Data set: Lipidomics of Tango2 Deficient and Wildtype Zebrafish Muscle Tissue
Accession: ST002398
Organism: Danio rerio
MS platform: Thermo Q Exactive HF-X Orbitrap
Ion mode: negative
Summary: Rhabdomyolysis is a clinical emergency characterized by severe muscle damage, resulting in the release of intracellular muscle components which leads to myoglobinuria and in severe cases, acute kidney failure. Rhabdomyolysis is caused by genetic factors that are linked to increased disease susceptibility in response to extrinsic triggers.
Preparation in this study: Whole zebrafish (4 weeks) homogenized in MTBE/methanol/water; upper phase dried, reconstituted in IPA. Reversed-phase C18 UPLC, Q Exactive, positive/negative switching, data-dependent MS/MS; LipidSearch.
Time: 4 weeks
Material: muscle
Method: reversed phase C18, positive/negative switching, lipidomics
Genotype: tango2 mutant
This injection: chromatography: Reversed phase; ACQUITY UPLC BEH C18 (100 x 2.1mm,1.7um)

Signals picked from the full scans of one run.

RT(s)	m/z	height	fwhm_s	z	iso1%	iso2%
7	218.9199	4.3e5	9	-	-	-
13	218.9056	1.8e5	9	-	-	-
14	862.5414	3.3e5	10	-	-	-
19	599.0494	2.2e5	21	-	-	-
19	230.9557	1.8e5	20	-	-	-
20	612.0393	2.0e5	21	-	-	-
20	1466.9746	1.8e5	14	-	-	-
24	878.0786	1.9e5	23	-	-	-
27	265.8509	3.4e5	34	-	-	-
27	301.6887	2.9e5	18	-	-	-
27	1566.9691	2.5e5	20	-	-	-
27	864.5592	2.1e5	13	-	-	-
29	431.0120	2.4e5	60	-	-	-
29	365.0026	1.7e5	16	-	-	-
29	610.2059	1.5e5	26	-	-	-
30	332.9964	1.9e5	13	-	-	-
32	301.6740	3.0e5	22	-	-	-
32	228.9691	1.8e5	19	-	-	-
33	367.0348	2.6e5	40	-	-	-
33	921.1716	2.1e5	23	-	-	-
33	405.0154	1.9e5	11	-	-	-
33	341.0027	1.9e5	10	-	-	-
35	910.1429	2.9e5	36	-	-	-
35	837.0922	2.9e5	34	-	-	-
35	539.0312	2.1e5	23	-	-	-
36	415.0167	2.3e5	21	-	-	-
36	210.9494	1.6e5	14	-	-	-
40	301.8629	1.5e5	10	-	-	-
40	412.0121	1.4e5	10	-	-	-
43	863.6067	4.4e5	9	-	-	-
46	229.8741	1.6e5	24	-	-	-
47	612.0387	2.4e5	9	-	-	-
47	540.0372	1.8e5	10	-	-	-
47	385.0090	1.7e5	7	-	-	-
50	864.5460	3.3e5	23	-	-	-
50	501.0151	2.6e5	44	-	-	-
50	225.8972	2.6e5	39	-	-	-
50	341.0031	1.6e5	19	-	-	-
52	862.5435	3.1e5	19	-	-	-
53	420.9901	2.3e5	54	-	-	-
